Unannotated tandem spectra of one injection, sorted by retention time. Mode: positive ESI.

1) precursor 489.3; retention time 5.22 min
tall (> 25 %): m/z 373.9 / 342.0 / 341.0 / 278.9 / 244.9 / 243.9
medium (5–25 %): m/z 471.0 / 470.0 / 375.9 / 260.9 / 246.0 / 216.9 / 210.7 / 146.8

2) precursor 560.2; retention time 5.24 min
tall (> 25 %): m/z 392.0 / 244.9
medium (5–25 %): m/z 542.0 / 489.0 / 316.0
short (≤ 5 %): m/z 541.2 / 412.9 / 391.3 / 374.0 / 343.9 / 330.1 / 315.0 / 217.0 / 168.7

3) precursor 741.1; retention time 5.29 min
tall (> 25 %): m/z 724.2 / 512.1 / 484.1
medium (5–25 %): m/z 723.2 / 627.2 / 609.1 / 594.3 / 576.9 / 494.1 / 467.2 / 365.0 / 337.0 / 230.0
short (≤ 5 %): m/z 425.0

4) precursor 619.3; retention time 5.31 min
tall (> 25 %): m/z 601.2 / 391.0 / 376.0
medium (5–25 %): m/z 589.1 / 491.1 / 488.2 / 473.1 / 373.0 / 358.1 / 328.0 / 244.0 / 226.1
short (≤ 5 %): m/z 355.0 / 200.6

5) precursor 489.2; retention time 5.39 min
tall (> 25 %): m/z 373.9 / 341.9 / 341.0 / 278.9 / 244.8 / 244.0
medium (5–25 %): m/z 471.0 / 470.0 / 375.9 / 260.9 / 216.9 / 210.9 / 146.8
short (≤ 5 %): m/z 227.0

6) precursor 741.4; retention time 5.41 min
tall (> 25 %): m/z 724.2 / 512.1 / 484.1
medium (5–25 %): m/z 609.1 / 594.2 / 577.1 / 497.1 / 494.1 / 467.1 / 365.0 / 337.0
short (≤ 5 %): m/z 706.0 / 627.1 / 229.9

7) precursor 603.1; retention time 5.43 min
tall (> 25 %): m/z 407.0 / 244.0
medium (5–25 %): m/z 603.3 / 586.1 / 504.0 / 359.9 / 357.9 / 260.9
short (≤ 5 %): m/z 585.2 / 567.0 / 558.1 / 456.9 / 429.2 / 232.9

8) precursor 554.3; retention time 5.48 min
tall (> 25 %): m/z 440.0 / 343.0 / 325.9 / 324.9 / 244.0
medium (5–25 %): m/z 536.0 / 535.2 / 441.0 / 407.1 / 344.0 / 309.1 / 308.2 / 266.8 / 211.8

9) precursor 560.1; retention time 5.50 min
tall (> 25 %): m/z 392.0 / 245.0
medium (5–25 %): m/z 542.0 / 541.0 / 315.8
short (≤ 5 %): m/z 489.2 / 484.3 / 463.0 / 412.8 / 373.9 / 363.9 / 329.9 / 217.0 / 168.7

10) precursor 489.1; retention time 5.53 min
tall (> 25 %): m/z 374.0 / 341.0 / 244.9 / 244.0
medium (5–25 %): m/z 471.0 / 470.1 / 375.8 / 342.0 / 278.9 / 260.9 / 210.8 / 146.9
short (≤ 5 %): m/z 262.0 / 182.5

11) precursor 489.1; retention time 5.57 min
tall (> 25 %): m/z 376.0 / 373.9 / 342.0 / 341.0 / 278.9 / 260.8 / 244.9 / 244.0 / 210.8
medium (5–25 %): m/z 471.1 / 470.0 / 245.9 / 216.8 / 146.8

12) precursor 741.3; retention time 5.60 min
tall (> 25 %): m/z 724.2 / 512.1 / 484.1
medium (5–25 %): m/z 706.3 / 627.1 / 609.2 / 594.1 / 497.1 / 467.2 / 365.0 / 337.0
short (≤ 5 %): m/z 723.3 / 511.4 / 494.1

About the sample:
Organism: Pseudomonas aeruginosa
Mass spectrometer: LCQ Advantage
Study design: Pseudomonas aeruginosa PA14 was grown with or without the bile acid taurolithocholic acid (TLCA) to see how it alters specialized metabolism. Extracts were separated into fractions A-G and analysed by tandem MS, with media-only and media plus TLCA controls.
Treatment: taurolithocholic acid (TLCA)
Strain: PA14
Dataset: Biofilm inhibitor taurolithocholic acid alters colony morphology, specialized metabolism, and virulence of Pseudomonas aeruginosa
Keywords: Bile acids, biofilms, taurolithocholic acid
